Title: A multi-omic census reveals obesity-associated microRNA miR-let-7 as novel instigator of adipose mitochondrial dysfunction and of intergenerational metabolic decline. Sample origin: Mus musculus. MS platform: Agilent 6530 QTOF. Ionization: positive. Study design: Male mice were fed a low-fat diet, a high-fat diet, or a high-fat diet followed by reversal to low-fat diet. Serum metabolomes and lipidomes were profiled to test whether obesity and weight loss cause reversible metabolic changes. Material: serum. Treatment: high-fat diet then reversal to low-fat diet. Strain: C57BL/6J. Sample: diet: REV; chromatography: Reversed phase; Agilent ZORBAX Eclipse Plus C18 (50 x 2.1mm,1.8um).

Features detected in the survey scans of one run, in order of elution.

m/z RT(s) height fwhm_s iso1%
176.066 119 3.5e3 5 -
448.210 119 1.8e3 3 33
366.131 119 1.8e3 4 -
432.239 119 1.4e3 3 -
549.345 119 1.1e3 3 -
353.093 119 1.7e3 3 -
504.260 119 1.3e3 3 -
470.189 119 1.1e3 3 -
142.953 119 7.2e2 2 -
251.065 120 2.9e3 3 -
232.025 120 2.2e3 2 -
349.110 120 9.4e2 3 -
252.634 120 9.0e2 3 -
134.201 120 7.2e2 3 -
273.048 120 8.5e2 4 -
333.165 120 7.4e2 3 -
167.015 120 1.1e3 4 -
113.035 121 2.6e3 3 -
117.054 121 1.9e3 3 -
193.098 121 8.6e2 2 -
158.963 121 2.0e3 5 -
364.120 121 7.7e2 3 -
101.023 121 6.9e2 6 -
428.080 122 2.8e3 3 31
99.044 122 1.4e3 4 -
121.140 122 3.6e3 28 -
179.991 122 1.7e3 4 -
314.133 122 1.7e3 2 -
174.122 122 8.9e2 2 -
265.022 122 7.0e2 3 -
316.137 123 2.8e3 5 17
130.046 123 1.1e3 6 -
223.991 123 7.7e2 6 -
135.004 123 7.3e2 2 -
223.070 123 2.3e3 2 -
234.137 123 9.2e2 3 -
291.072 124 1.9e3 2 -
131.929 124 1.5e3 24 -
186.074 124 1.4e3 4 -
154.973 124 9.6e2 3 -
188.049 124 8.6e2 2 -
110.012 124 1.0e3 7 -
144.063 124 9.1e2 3 -
90.508 124 8.4e2 7 -
124.084 124 7.1e2 3 -
225.002 125 9.2e2 4 -
263.073 125 7.0e2 4 -
247.047 125 1.3e3 2 -
269.101 125 1.2e3 3 -
163.059 125 9.1e2 3 -
189.005 125 9.1e2 3 -
145.049 125 3.9e3 5 -
149.019 125 2.9e3 3 -
200.001 125 2.5e3 3 -
241.027 125 2.5e3 3 -
313.042 125 2.4e3 3 -
105.054 125 2.3e3 3 -
185.043 125 2.1e3 3 -
59.053 125 1.6e3 4 -
103.039 125 1.3e3 13 -
445.084 125 1.2e3 2 -
233.061 126 2.9e3 3 -
127.038 126 2.3e3 4 -
274.127 126 2.2e3 3 -
329.010 126 2.0e3 3 -
335.031 126 1.2e3 3 -
188.052 126 9.6e2 2 -
85.028 126 9.4e2 4 -
198.000 126 7.7e2 11 -
121.519 126 7.5e2 3 -
322.052 126 1.8e3 2 -
289.070 127 1.2e3 5 -
180.992 127 7.1e2 7 -
924.014 127 1.5e3 46 -
191.020 127 8.2e2 2 -
419.312 127 7.0e2 5 -
311.050 127 1.2e3 3 -
154.968 127 1.1e3 8 -
186.077 127 8.2e2 2 -
574.161 128 1.6e3 3 -
130.045 128 9.9e2 2 -
116.071 128 9.8e2 10 -
243.095 128 3.9e3 3 -
271.091 128 7.5e2 2 -
244.094 128 7.1e2 2 -
443.128 128 1.9e3 3 32
159.024 128 1.7e3 5 -
309.047 128 1.1e3 3 -
511.173 128 9.3e2 2 -
121.139 129 3.5e3 3 -
159.028 129 2.0e3 2 -
369.016 129 9.9e2 3 -
224.997 129 7.4e2 3 -
389.135 129 7.1e2 3 -
575.128 129 1.8e3 2 -
537.169 129 1.7e3 3 50
367.147 129 9.4e2 4 -
183.984 129 9.0e2 3 -
85.027 129 7.8e2 2 -
389.132 129 7.6e2 5 -
